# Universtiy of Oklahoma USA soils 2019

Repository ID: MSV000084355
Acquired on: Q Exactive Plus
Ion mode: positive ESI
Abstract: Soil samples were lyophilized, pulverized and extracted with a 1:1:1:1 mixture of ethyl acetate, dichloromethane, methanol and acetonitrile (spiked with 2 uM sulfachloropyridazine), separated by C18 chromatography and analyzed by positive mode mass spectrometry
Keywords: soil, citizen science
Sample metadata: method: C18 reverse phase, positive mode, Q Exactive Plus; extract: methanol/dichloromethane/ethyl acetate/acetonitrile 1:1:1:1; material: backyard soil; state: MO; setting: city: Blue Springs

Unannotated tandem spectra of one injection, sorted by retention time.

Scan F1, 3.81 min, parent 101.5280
56.9655:100,
61.0079:2,
70.0131:18,
79.0183:55,
88.0235:16

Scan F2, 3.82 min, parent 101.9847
56.9655:100,
70.0131:13,
79.0184:56,
88.0235:27

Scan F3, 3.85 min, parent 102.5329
56.9655:100,
70.0132:9,
79.0184:39,
88.0236:20

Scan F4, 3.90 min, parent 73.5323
56.0502:100,
57.0343:34

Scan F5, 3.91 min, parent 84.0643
56.0502:100,
57.0707:2,
67.0551:4

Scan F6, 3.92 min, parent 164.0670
56.9652:3,
58.0658:2,
58.9984:2,
82.0142:17,
84.9605:2,
100.0246:100,
116.9670:2,
117.9662:3,
118.0350:25,
120.1019:4,
123.0405:14,
139.9821:2,
140.0294:4,
140.9823:14,
141.0247:43

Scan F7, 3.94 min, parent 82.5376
55.0549:34,
56.9654:100,
71.0297:48

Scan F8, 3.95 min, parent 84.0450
56.0502:22,
69.0578:1,
84.0448:100

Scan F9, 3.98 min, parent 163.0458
56.9655:1,
80.9456:14,
84.9601:6,
98.9558:5,
103.0546:2,
105.0339:4,
116.9663:26,
122.0191:6,
131.0492:1,
138.0340:8,
139.9821:47,
140.0297:100,
163.0458:45

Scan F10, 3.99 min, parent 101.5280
56.9655:100,
61.0078:2,
70.0131:17,
79.0183:52,
88.0235:16

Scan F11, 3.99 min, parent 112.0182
56.9654:44,
61.0403:16,
68.0080:29,
70.0657:6,
77.0132:90,
86.0187:31,
89.0023:100,
98.0076:48,
100.0290:5

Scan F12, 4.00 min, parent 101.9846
56.9655:100,
70.0131:15,
79.0184:48,
88.0236:25

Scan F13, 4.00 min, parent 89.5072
61.0291:36,
72.0449:11,
72.0813:100,
87.0040:3

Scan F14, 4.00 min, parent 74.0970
56.0502:32,
57.0342:14,
57.0706:2,
58.0657:1,
74.0969:100

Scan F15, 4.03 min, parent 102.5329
56.9655:100,
58.9613:1,
61.0079:1,
70.0131:13,
70.9742:3,
79.0184:51,
88.0236:23

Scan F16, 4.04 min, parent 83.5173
55.0549:24,
56.0502:100,
76.9806:21

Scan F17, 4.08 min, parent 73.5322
56.0502:100,
57.0342:35,
71.0288:7,
71.5170:16

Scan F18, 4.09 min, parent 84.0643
56.0502:100,
67.0546:3,
69.0581:3

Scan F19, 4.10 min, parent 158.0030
56.9654:7,
60.9872:2,
63.0028:1,
70.0657:1,
78.9975:27,
95.0496:3,
97.0079:71,
106.9922:59,
112.0758:3,
112.1121:3,
113.0600:1,
115.0474:1,
120.0235:6,
125.0026:100,
130.0080:11,
148.0182:12,
158.0031:3

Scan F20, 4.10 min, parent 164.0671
56.9656:3,
58.0662:2,
73.0482:2,
82.0143:17,
84.9600:2,
100.0246:100,
101.0704:2,
105.0703:2,
117.9663:3,
118.0350:26,
120.1028:3,
123.0405:19,
136.0759:2,
140.0298:4,
140.9824:9,
141.0246:40,
141.0509:3,
164.0697:2

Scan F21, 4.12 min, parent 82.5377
55.0549:48,
56.9655:100,
71.0296:32

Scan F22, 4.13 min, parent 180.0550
54.0346:6,
56.9655:100,
74.9760:1,
84.9601:1,
97.9917:31,
103.0069:2,
116.0020:16,
134.0125:2,
139.0179:4,
156.9740:3,
159.9913:2,
170.0123:2,
174.9847:20,
178.0021:1

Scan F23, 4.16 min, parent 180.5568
54.0346:12,
56.9655:100,
82.0656:2,
84.9601:2,
84.9967:2,
94.0235:2,
97.9916:29,
98.0240:2,
103.0070:4,
111.9684:5,
116.0019:13,
121.0175:3,
125.9862:1,
139.0179:2,
159.9908:3,
170.0119:3,
174.9849:2,
178.0020:2

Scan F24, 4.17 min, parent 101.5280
56.9655:100,
59.0610:1,
61.0079:2,
70.0131:18,
79.0183:52,
88.0235:16,
97.9916:1

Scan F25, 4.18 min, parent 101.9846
56.9655:100,
70.0132:10,
79.0184:51,
88.0235:25

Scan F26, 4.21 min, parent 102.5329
56.9655:100,
68.0123:1,
70.0131:11,
71.0618:2,
79.0184:42,
80.0164:1,
88.0236:18

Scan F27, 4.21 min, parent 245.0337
56.9655:15,
84.9601:100,
102.9705:16,
120.9808:5,
125.9860:7,
143.9966:5,
165.9916:6,
170.0123:4,
170.9838:4,
174.9966:5,
179.9890:10,
184.9995:7,
188.0226:6,
188.9941:4,
194.0047:11,
216.0179:6,
222.0173:4,
228.0170:4

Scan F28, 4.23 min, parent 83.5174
56.0501:100,
62.4878:13,
77.9028:12

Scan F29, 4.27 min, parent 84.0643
56.0502:100,
69.0582:3,
82.0659:3

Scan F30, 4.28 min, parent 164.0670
54.0345:3,
56.9655:3,
58.0659:2,
82.0141:18,
84.9599:2,
100.0246:100,
105.0697:2,
116.9661:3,
117.9661:2,
118.0350:25,
118.0652:3,
123.0401:17,
139.0286:2,
139.9832:2,
140.0296:9,
140.9818:10,
141.0247:36,
141.0501:6

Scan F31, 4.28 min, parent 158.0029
56.9655:7,
60.9872:1,
67.0549:1,
70.0657:2,
78.9975:23,
97.0079:68,
106.9922:64,
112.0758:2,
112.1125:3,
113.0600:1,
115.0471:1,
120.0236:9,
125.0025:100,
130.0081:11,
148.0184:11,
158.0028:3

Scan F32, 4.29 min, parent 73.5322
56.0502:100,
57.0341:27

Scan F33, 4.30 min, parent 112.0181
56.9655:74,
61.0403:25,
68.0081:23,
77.0134:97,
82.9326:6,
84.0813:6,
86.0185:47,
89.0024:100,
98.0075:64

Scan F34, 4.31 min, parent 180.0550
54.0346:4,
56.9655:100,
84.9602:2,
97.9916:28,
103.0070:1,
105.0336:2,
116.0020:14,
134.0121:2,
139.0183:3,
156.9741:2,
174.9848:16

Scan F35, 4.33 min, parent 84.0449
55.0549:1,
56.0501:20,
60.9585:1,
84.0448:100

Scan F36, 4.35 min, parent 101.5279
56.9655:100,
59.0610:1,
61.0078:1,
70.0131:18,
74.9758:1,
79.0183:55,
88.0235:17,
97.9915:1

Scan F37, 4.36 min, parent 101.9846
56.9655:100,
70.0131:16,
70.9567:1,
79.0183:50,
88.0235:24

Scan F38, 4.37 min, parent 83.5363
56.0502:100,
65.9080:11,
70.0320:12

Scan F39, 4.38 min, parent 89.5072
61.0290:24,
70.0655:3,
72.0448:15,
72.0813:100

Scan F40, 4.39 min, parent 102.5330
56.9655:100,
70.0132:14,
79.0183:41,
88.0235:24

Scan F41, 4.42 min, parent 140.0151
56.9655:23,
74.0969:100,
80.9454:2,
84.1066:1,
87.8749:1,
111.9685:2,
114.0889:5,
116.9660:7,
116.9723:7

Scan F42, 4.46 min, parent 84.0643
56.0502:100,
57.0706:3

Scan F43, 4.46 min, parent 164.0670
56.9656:3,
58.0658:2,
80.9456:2,
82.0142:21,
100.0247:100,
102.0916:2,
105.0337:3,
106.0372:8,
118.0351:32,
122.0190:2,
123.0402:22,
139.0289:2,
139.9824:3,
140.0297:8,
140.9823:9,
141.0250:37,
141.0505:3,
164.0689:3

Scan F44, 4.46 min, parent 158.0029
56.9655:7,
60.9873:1,
69.0706:1,
70.0657:2,
74.0241:2,
78.9976:23,
86.0969:1,
97.0079:67,
106.9922:60,
112.0759:5,
112.1123:4,
113.0598:1,
115.0468:2,
120.0238:6,
125.0026:100,
130.0079:12,
148.0183:14,
158.0027:3

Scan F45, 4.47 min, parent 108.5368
56.9655:34,
67.0550:45,
68.0505:7,
81.0707:13,
86.0068:100,
86.0263:14

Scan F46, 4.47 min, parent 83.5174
56.0503:100,
58.9579:15,
67.5014:15

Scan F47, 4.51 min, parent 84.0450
56.0502:22,
81.9992:1,
84.0448:100

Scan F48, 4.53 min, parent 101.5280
56.9655:100,
59.0610:1,
61.0079:1,
70.0131:18,
79.0183:54,
88.0235:17,
97.9916:1

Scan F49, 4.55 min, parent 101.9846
56.9655:100,
70.0131:14,
79.0184:49,
88.0235:25

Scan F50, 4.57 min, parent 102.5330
56.9655:100,
59.0071:1,
70.0133:7,
71.0629:2,
79.0183:36,
88.0235:19

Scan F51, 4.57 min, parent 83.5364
52.4041:13,
56.0502:100

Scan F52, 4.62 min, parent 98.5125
56.9655:100,
70.0658:2,
70.9407:2

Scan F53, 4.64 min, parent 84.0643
56.0502:100,
82.0658:3

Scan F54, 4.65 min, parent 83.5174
56.0502:100,
59.3480:16,
70.2843:97,
73.6321:16

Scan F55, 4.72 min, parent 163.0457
56.9655:18,
57.0707:1,
76.9284:1,
80.9455:8,
84.9600:3,
98.9558:3,
105.0340:8,
116.9663:14,
122.0190:8,
138.0337:6,
139.9821:28,
140.0297:100,
163.0457:56

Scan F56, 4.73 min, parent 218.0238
56.9655:100,
73.0505:3,
84.9600:5,
97.9916:6,
105.0338:4,
112.1389:3,
139.0214:3,
171.9913:38,
176.9333:3,
176.9717:6,
190.0021:13,
194.9438:37,
194.9719:3,
195.0077:11,
195.0603:5,
199.9965:12,
212.1774:3,
213.0178:5

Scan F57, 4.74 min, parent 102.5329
56.9655:100,
61.0080:2,
70.0131:11,
79.0183:43,
88.0235:24

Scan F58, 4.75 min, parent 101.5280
56.9655:100,
59.0610:2,
61.0078:2,
70.0131:17,
79.0183:52,
88.0235:17,
97.9916:1

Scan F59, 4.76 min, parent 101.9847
56.9655:100,
69.9914:3,
70.0131:15,
79.0184:52,
88.0236:24

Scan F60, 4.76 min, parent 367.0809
56.9655:24,
70.9809:3,
84.9601:100,
102.9705:11,
103.0068:12,
184.0275:4,
191.0130:22,
202.0390:16,
209.0232:17,
210.0070:10,
214.0273:3,
228.0171:9,
235.0390:4,
253.0490:4,
257.8806:3,
263.0336:14,
281.0434:3,
367.0808:45

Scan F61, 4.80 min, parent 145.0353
60.9871:4,
62.9297:2,
78.9975:5,
80.9932:1,
84.9600:2,
97.0079:10,
99.0035:1,
104.0089:4,
120.0234:1,
121.9662:4,
122.0193:100,
140.0302:2,
145.0351:12

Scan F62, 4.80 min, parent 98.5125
56.0502:2,
56.9655:100,
70.0657:2

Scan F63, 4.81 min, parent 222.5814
54.0345:10,
56.9655:22,
84.9964:3,
97.9917:3,
103.0068:12,
121.0172:6,
158.9695:6,
163.0176:6,
170.0122:5,
171.9914:3,
174.9848:4,
176.9804:100,
181.9858:8,
184.0279:8,
188.0229:15,
194.9913:13,
199.9964:77,
202.0386:18

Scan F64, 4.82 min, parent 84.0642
56.0502:100,
67.0548:4

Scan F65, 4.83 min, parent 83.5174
56.0503:100,
56.1228:39,
71.4031:37,
71.6394:77,
81.8178:41

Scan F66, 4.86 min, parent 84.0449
56.0502:24,
84.0448:100

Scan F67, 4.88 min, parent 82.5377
55.0550:45,
56.9655:100,
60.5344:29,
61.5900:23,
61.6033:21,
71.7313:42,
74.8582:25

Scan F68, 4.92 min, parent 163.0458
56.9655:1,
76.9286:1,
80.9455:6,
84.9601:5,
98.9558:2,
105.0337:6,
116.9661:14,
122.0193:8,
138.0341:8,
139.9822:22,
140.0297:100,
163.0457:56

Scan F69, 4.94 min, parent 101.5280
56.9655:100,
59.0610:2,
61.0078:1,
70.0131:17,
79.0183:51,
88.0235:16,
97.9916:1

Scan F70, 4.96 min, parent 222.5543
54.0346:2,
56.9655:18,
82.9954:3,
97.9916:5,
103.0069:3,
114.0120:3,
116.0020:2,
122.0095:2,
158.9697:5,
171.9910:2,
174.9849:6,
176.9805:100,
181.9859:7,
184.0278:2,
188.0227:3,
194.9911:13,
199.9965:76,
202.0391:3

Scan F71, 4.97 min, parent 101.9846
56.9655:100,
70.0132:15,
79.0183:51,
88.0235:21

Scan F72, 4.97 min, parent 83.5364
50.4726:26,
53.8544:20,
56.0502:100,
76.2694:23

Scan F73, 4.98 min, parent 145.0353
60.9871:5,
62.9297:2,
78.9975:8,
80.9934:1,
84.9601:2,
97.0079:11,
99.0039:1,
104.0089:4,
120.0237:1,
121.9663:5,
122.0193:100,
140.0295:2,
145.0351:14

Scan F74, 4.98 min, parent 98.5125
56.9655:100,
70.0658:1
